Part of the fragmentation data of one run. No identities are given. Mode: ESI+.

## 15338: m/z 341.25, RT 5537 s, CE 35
325.19:100;
122.86:5;
249.27:5;
301.24:5;
307.22:4

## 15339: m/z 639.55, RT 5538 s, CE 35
621.40:100;
389.28:74;
406.84:27;
563.09:21;
585.48:21;
371.31:19;
200.77:19;
454.97:16;
611.33:15;
509.29:15;
507.37:13;
605.49:12;
411.22:12;
387.02:12

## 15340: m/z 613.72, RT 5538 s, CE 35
594.98:100;
509.37:31;
179.28:28;
554.20:27;
604.95:26;
363.43:25;
570.73:21;
269.02:20;
465.40:19;
469.39:16;
598.42:15;
333.54:14;
568.28:14;
307.83:14

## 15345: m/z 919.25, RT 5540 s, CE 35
287.02:100;
288.16:23

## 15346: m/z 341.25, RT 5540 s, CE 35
325.20:100;
301.19:4

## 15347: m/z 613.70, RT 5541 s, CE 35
595.28:100;
572.36:56;
209.04:53;
567.39:52;
391.57:44;
295.02:43;
553.36:40;
497.32:26;
483.37:24;
225.50:23;
596.67:23;
581.52:23;
283.62:22;
574.85:22

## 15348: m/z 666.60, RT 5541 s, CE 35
649.30:100;
633.15:59;
631.20:35;
551.45:33;
601.45:30;
439.34:26;
347.47:23;
606.87:22;
650.35:22;
265.18:21;
489.28:19;
311.33:19;
301.26:19;
579.12:17

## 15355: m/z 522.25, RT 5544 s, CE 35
504.89:100;
503.46:10;
433.55:6;
458.09:5;
297.24:5;
462.24:5;
184.20:5;
164.16:5;
486.08:5

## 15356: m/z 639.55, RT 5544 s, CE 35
621.25:100;
389.27:51;
611.52:35;
387.24:33;
407.00:20;
509.34:17;
348.75:17;
565.32:14;
371.30:10;
219.16:10;
302.34:9;
579.39:9;
343.18:8;
395.10:8

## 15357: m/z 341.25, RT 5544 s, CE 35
325.21:100;
307.22:6;
108.90:6;
301.30:5;
137.03:5

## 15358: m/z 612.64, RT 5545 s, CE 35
594.11:100;
305.36:68;
563.46:65;
595.25:65;
545.00:47;
577.46:46;
551.32:45;
552.39:41;
511.75:39;
576.69:39;
570.75:35;
517.18:35;
426.12:33;
567.48:29

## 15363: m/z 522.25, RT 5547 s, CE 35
505.26:100;
504.56:38;
478.38:8;
184.16:8;
350.13:6;
460.34:6;
503.71:6;
283.18:6;
475.98:5;
270.50:5;
391.84:4

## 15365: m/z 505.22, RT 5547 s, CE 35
487.20:100;
488.02:62;
383.07:58;
399.17:27;
185.19:27;
245.07:27;
431.21:20;
486.32:17;
447.50:16;
222.98:16;
381.17:16;
167.08:15;
371.25:14;
417.37:14

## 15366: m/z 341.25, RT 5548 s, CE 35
323.20:100;
305.16:5;
173.01:5;
247.22:4;
295.18:4

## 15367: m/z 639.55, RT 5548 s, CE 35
621.33:100;
389.33:75;
371.52:22;
611.42:21;
406.84:21;
387.22:17;
592.73:17;
465.34:14;
579.80:13;
616.63:13;
551.58:8;
369.34:8;
249.11:8;
333.24:7

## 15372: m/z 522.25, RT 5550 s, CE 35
505.19:100;
504.47:23;
503.26:6;
240.07:5;
461.45:5;
463.17:4

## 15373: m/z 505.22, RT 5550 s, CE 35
487.39:100;
383.11:74;
399.15:41;
381.18:37;
488.29:24;
262.95:24;
244.98:24;
291.28:21;
185.04:17;
223.01:16;
283.14:12;
271.36:12;
473.22:12;
299.08:12

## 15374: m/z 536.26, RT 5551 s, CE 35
505.18:100;
384.94:13;
399.07:7;
518.46:6;
383.13:4

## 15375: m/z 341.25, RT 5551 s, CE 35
323.22:100;
172.91:8;
305.28:7;
295.21:5

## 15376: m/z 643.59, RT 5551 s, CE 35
626.27:100;
336.37:91;
561.95:38;
335.22:37;
627.30:32;
323.14:32;
609.38:31;
510.28:30;
577.26:30;
551.22:27;
379.23:27;
423.12:26;
595.10:24;
347.40:22

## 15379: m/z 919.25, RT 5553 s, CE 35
287.06:100

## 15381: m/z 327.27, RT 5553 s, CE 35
310.18:100;
250.25:6;
282.18:5;
292.20:5;
228.18:5

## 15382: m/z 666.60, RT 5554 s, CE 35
610.46:100;
648.25:94;
609.50:58;
582.58:49;
554.07:39;
436.19:33;
608.49:32;
533.22:30;
649.51:28;
401.27:25;
285.05:23;
286.15:23;
631.09:23;
511.18:21

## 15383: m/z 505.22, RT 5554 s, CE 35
487.33:100;
245.07:68;
383.10:51;
262.89:34;
417.33:30;
486.65:20;
185.07:20;
215.07:20;
488.25:18;
229.07:17;
223.11:15;
282.30:15;
469.37:14;
283.06:13

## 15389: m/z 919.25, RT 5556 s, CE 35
287.03:100

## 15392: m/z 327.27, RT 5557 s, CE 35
310.19:100;
282.31:7;
250.24:7;
214.15:7;
292.27:5

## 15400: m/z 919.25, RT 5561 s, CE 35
287.02:100

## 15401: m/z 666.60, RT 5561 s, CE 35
648.32:100;
609.38:52;
610.28:41;
255.19:36;
554.39:35;
617.24:31;
649.24:25;
630.67:24;
645.76:22;
238.14:15;
377.97:15;
311.49:14;
447.23:13;
601.99:13

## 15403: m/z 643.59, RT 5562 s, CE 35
335.46:100;
625.54:53;
325.02:51;
483.41:41;
607.04:30;
545.43:22;
336.30:20;
469.34:16;
389.49:15;
579.85:15;
599.80:15;
529.64:14;
576.38:14;
366.32:14

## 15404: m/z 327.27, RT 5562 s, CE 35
310.15:100;
282.16:9;
228.19:7;
250.16:6;
214.04:5;
128.94:4;
292.29:4

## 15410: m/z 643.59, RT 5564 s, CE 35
335.42:100;
625.34:85;
336.40:73;
415.06:43;
380.06:41;
391.47:41;
337.44:41;
643.75:40;
281.40:38;
605.58:33;
354.04:33;
245.11:32;
579.29:32;
598.43:31

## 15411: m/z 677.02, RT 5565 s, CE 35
623.16:100;
640.60:95;
658.01:79;
641.40:79;
575.69:63;
659.17:57;
369.30:46;
646.53:43;
477.50:42;
630.24:42;
645.24:40;
391.40:38;
279.29:38;
496.15:38

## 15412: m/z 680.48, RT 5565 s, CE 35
662.61:100;
663.43:78;
661.87:49;
638.35:41;
283.08:28;
385.46:25;
226.14:24;
609.17:22;
539.29:18;
593.95:18;
399.56:17;
369.77:17;
577.42:16;
649.41:16

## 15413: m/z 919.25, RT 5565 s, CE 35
287.05:100;
288.15:25

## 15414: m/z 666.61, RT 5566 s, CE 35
649.24:100;
595.32:17;
631.68:17;
610.01:15;
645.56:14;
585.33:11;
620.76:10;
621.55:9;
407.35:7;
554.11:7;
417.25:7;
370.30:6;
639.49:6;
357.30:6

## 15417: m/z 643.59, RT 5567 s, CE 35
335.40:100;
625.20:76;
576.29:44;
583.41:19;
219.16:17;
341.30:16;
446.30:15;
479.55:15;
397.04:15;
643.64:15;
357.40:13;
572.66:13;
417.53:12;
609.21:12

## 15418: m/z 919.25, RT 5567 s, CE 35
287.03:100;
288.12:21

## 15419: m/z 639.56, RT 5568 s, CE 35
621.32:100;
389.26:85;
406.96:38;
387.15:30;
371.23:28;
611.43:26;
218.98:10;
579.52:10;
249.28:9;
385.15:9;
287.41:9;
351.21:8;
452.49:8;
406.34:8

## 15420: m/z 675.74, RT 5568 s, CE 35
574.78:100;
657.43:83;
629.72:40;
599.40:39;
616.58:35;
411.15:35;
615.61:26;
647.68:24;
618.53:24;
519.77:21;
281.09:20;
633.55:20;
352.19:19;
613.47:18

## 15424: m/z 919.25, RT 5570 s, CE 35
287.02:100;
288.19:21

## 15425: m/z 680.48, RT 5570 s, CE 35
661.92:100;
662.70:82;
450.41:48;
213.22:32;
652.94:32;
567.07:32;
536.58:25;
421.30:23;
483.28:21;
298.61:19;
420.36:19;
639.38:18;
592.21:18;
594.94:18

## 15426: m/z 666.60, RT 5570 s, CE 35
649.35:100;
610.82:60;
593.54:42;
581.21:38;
607.36:32;
433.13:26;
308.15:22;
385.43:20;
565.47:19;
336.69:19;
652.32:18;
609.31:18;
364.84:17;
415.08:17

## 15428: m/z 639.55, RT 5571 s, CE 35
621.35:100;
611.50:42;
389.29:41;
387.20:29;
406.94:27;
622.08:20;
565.18:19;
388.64:14;
371.23:14;
563.44:11;
535.26:10;
593.46:10;
551.35:9;
493.22:8

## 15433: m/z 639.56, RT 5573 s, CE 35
621.37:100;
389.21:60;
406.97:37;
611.40:21;
386.89:14;
597.53:13;
593.81:12;
371.25:12;
603.01:8;
247.06:7;
302.21:7;
557.58:7;
467.46:6;
303.37:6

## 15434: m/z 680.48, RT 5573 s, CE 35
662.37:100;
607.66:30;
618.37:28;
643.91:28;
575.36:24;
371.45:20;
631.51:20;
649.45:17;
336.17:16;
634.22:16;
663.82:16;
545.17:16;
605.88:15;
619.56:15

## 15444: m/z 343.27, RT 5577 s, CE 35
325.20:100;
301.28:7;
284.12:6;
122.96:6;
307.16:6;
185.09:4;
269.16:4;
174.88:4

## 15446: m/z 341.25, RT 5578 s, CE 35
323.22:100;
173.05:10;
247.24:7;
121.01:6;
168.91:5;
305.30:5;
295.20:4;
198.93:4;
156.98:4;
187.09:4

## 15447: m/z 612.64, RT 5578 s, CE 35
594.47:100;
305.43:41;
595.33:39;
563.33:23;
465.58:21;
581.21:18;
576.84:17;
571.35:17;
395.70:15;
531.59:13;
470.49:12;
384.14:10;
459.56:9;
458.32:9

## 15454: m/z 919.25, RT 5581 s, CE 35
287.01:100

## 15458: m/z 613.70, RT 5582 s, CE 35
595.29:100;
306.35:46;
596.40:38;
564.35:32;
307.28:30;
479.16:26;
393.46:24;
569.31:23;
473.24:22;
549.49:22;
375.46:21;
325.48:15;
567.31:14;
455.17:14

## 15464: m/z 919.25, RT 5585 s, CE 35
287.11:100

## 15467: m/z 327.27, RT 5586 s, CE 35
310.18:100;
282.21:10;
250.16:8;
228.13:6;
214.14:4

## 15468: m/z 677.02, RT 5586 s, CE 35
658.18:100;
640.82:93;
518.60:83;
586.45:79;
625.09:69;
617.29:63;
627.49:61;
467.52:57;
619.21:52;
646.19:51;
573.17:49;
212.87:49;
588.58:48;
576.66:48

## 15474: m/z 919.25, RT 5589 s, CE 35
287.03:100

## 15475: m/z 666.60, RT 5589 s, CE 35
610.43:100;
648.25:83;
620.23:43;
359.75:34;
592.30:31;
457.27:28;
648.91:25;
617.60:22;
402.33:20;
604.60:20;
606.95:20;
412.95:19;
608.48:18;
621.10:16

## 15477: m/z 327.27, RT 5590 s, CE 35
310.14:100;
282.16:9;
250.20:6;
228.17:5;
214.18:5

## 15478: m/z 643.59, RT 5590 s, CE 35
335.43:100;
625.20:44;
626.00:23;
379.03:20;
336.40:17;
599.19:16;
391.37:13;
643.78:13;
626.63:12;
437.46:11;
511.07:11;
291.38:10;
453.16:9;
334.82:9

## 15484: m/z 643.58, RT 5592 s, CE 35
335.49:100;
336.44:58;
625.24:37;
442.29:17;
594.23:12;
597.02:12;
453.13:12;
555.16:11;
585.66:11;
365.05:11;
519.03:11;
392.34:11;
517.62:11;
463.32:10

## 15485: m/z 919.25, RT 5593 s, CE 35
287.02:100;
288.10:24

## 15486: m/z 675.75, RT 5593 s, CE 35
657.58:100;
525.71:40;
537.36:31;
497.38:25;
580.45:25;
603.30:23;
587.32:22;
601.25:20;
616.48:19;
401.29:19;
631.68:19;
575.64:19;
327.36:18;
502.15:16

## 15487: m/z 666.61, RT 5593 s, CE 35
649.49:100;
610.13:19;
620.99:17;
549.80:16;
635.05:15;
541.30:13;
604.36:13;
584.74:12;
607.09:12;
657.98:11;
321.15:10;
522.17:10;
495.49:10;
631.79:10

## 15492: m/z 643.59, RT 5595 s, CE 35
625.17:100;
335.46:95;
492.44:30;
336.29:25;
511.30:19;
612.91:18;
285.08:16;
469.39:14;
625.90:14;
499.39:14;
451.34:13;
239.32:13;
529.56:13;
579.36:13

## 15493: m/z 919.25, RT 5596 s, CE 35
287.05:100;
288.11:26

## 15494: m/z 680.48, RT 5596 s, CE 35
662.50:100;
661.69:71;
592.36:35;
429.75:35;
570.25:31;
663.33:28;
383.26:28;
639.20:25;
263.30:23;
659.91:22;
552.66:19;
591.33:18;
389.34:18;
309.38:16

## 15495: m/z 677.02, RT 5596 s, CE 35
658.37:100;
659.25:91;
631.26:72;
619.21:63;
499.47:55;
351.38:47;
633.62:44;
616.66:38;
582.34:37;
529.65:37;
615.17:33;
397.40:31;
589.35:29;
549.77:27

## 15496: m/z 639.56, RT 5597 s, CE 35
621.43:100;
389.42:75;
611.42:27;
371.16:20;
406.90:20;
406.28:14;
387.22:13;
579.02:8;
566.52:8;
531.08:7;
262.98:7;
385.18:6;
581.09:6;
360.75:6

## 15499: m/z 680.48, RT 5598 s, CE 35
663.02:100;
661.90:69;
580.91:57;
648.65:39;
548.21:32;
407.20:30;
586.47:30;
399.38:27;
593.21:26;
504.23:26;
613.35:26;
438.48:25;
506.22:25;
387.37:23

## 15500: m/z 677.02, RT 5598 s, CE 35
659.56:100;
658.73:66;
450.57:31;
640.18:30;
630.62:30;
601.17:28;
328.60:26;
599.34:22;
603.34:20;
631.25:18;
618.29:17;
321.26:17;
393.60:17;
236.90:17

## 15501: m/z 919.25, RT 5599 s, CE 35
287.02:100;
288.08:27

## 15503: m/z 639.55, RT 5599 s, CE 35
621.48:100;
389.09:72;
371.33:47;
406.60:27;
369.10:26;
477.30:20;
611.46:19;
577.57:17;
579.24:17;
387.16:14;
189.07:14;
593.87:13;
607.25:12;
391.29:12

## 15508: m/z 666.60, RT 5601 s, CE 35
649.40:100;
648.70:60;
593.34:35;
611.45:34;
636.56:33;
461.42:27;
573.47:26;
404.45:25;
469.35:24;
373.34:24;
650.56:22;
437.36:22;
607.69:21;
349.30:21

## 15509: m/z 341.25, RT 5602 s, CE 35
323.24:100;
305.20:8;
247.13:8;
120.98:5;
169.01:5;
173.11:5

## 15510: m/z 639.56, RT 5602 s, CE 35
621.43:100;
389.16:49;
611.57:31;
406.39:23;
387.06:19;
371.03:17;
407.14:15;
565.09:13;
608.38:12;
369.33:9;
568.38:9;
371.87:8;
581.47:8;
303.34:7

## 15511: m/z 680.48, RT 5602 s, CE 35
663.29:100;
662.25:52;
576.63:50;
644.02:41;
348.19:36;
347.59:31;
518.47:31;
609.53:31;
607.22:30;
351.50:28;
358.72:22;
386.94:22;
557.21:20;
382.27:20

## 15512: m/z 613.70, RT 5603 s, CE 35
595.37:100;
553.44:82;
503.01:75;
572.12:47;
475.80:47;
439.40:40;
455.27:39;
575.00:33;
577.25:31;
492.52:30;
567.17:28;
493.22:23;
571.24:23;
485.07:23

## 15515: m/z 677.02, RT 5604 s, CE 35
659.34:100;
658.33:60;
485.24:42;
616.70:39;
640.79:31;
539.23:25;
613.65:22;
403.02:22;
503.38:19;
592.09:18;
421.01:18;
291.53:16;
596.53:15;
622.44:14

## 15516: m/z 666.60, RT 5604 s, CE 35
649.22:100;
649.84:62;
635.14:42;
631.46:22;
621.19:22;
621.82:21;
311.33:20;
470.19:18;
577.73:18;
608.65:15;
327.53:14;
312.75:14;
251.49:13;
318.96:13

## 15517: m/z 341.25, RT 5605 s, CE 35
323.24:100;
172.94:6;
305.30:5;
295.19:5;
247.22:4

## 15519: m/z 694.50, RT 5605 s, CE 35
663.40:100;
607.29:4

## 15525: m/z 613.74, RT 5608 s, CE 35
596.30:100;
597.29:67;
227.09:37;
578.13:22;
529.28:22;
431.51:17;
505.37:16;
561.31:15;
567.82:15;
554.50:15;
308.71:15;
551.15:14;
441.02:14;
409.13:13

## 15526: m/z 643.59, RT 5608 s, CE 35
335.41:100;
627.35:64;
626.30:42;
336.42:32;
595.48:27;
584.47:25;
615.03:25;
599.31:25;
474.46:22;
608.23:22;
243.00:21;
491.22:20;
598.38:20;
464.92:18

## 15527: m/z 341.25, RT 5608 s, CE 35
325.24:100;
108.95:6;
247.22:5

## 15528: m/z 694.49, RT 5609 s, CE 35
663.31:100;
607.37:4

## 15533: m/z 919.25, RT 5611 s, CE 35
287.08:100

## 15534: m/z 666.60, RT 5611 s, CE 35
648.41:100;
610.45:59;
229.04:38;
606.30:32;
553.35:29;
225.07:21;
623.47:20;
622.32:20;
414.22:20;
617.31:20;
274.57:18;
337.11:15;
539.04:14;
532.87:12

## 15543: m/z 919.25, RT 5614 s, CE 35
287.12:100

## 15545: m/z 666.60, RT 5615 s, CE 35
610.37:100;
648.52:89;
553.34:55;
591.98:49;
337.22:46;
625.45:44;
595.27:37;
567.52:35;
554.25:34;
211.05:34;
603.35:31;
496.37:31;
448.44:30;
537.25:29

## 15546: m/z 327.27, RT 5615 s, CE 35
310.20:100;
250.13:9;
282.24:7;
228.11:5;
292.12:4

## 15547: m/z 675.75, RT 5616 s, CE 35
657.57:100;
658.49:46;
517.17:36;
574.65:35;
435.44:27;
417.10:26;
615.29:24;
557.24:22;
640.32:20;
217.16:20;
357.45:19;
241.10:19;
601.29:19;
643.35:19

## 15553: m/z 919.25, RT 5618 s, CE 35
287.01:100

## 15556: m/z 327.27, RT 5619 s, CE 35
310.16:100;
282.24:8;
250.24:7

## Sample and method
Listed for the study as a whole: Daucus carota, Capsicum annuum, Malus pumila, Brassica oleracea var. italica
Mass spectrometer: LTQ-FT (Thermo Fisher Scientific)
Sample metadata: isolate: KDRI2022_SE62_KP004; organism: Daucus carota; tissue: root
Title: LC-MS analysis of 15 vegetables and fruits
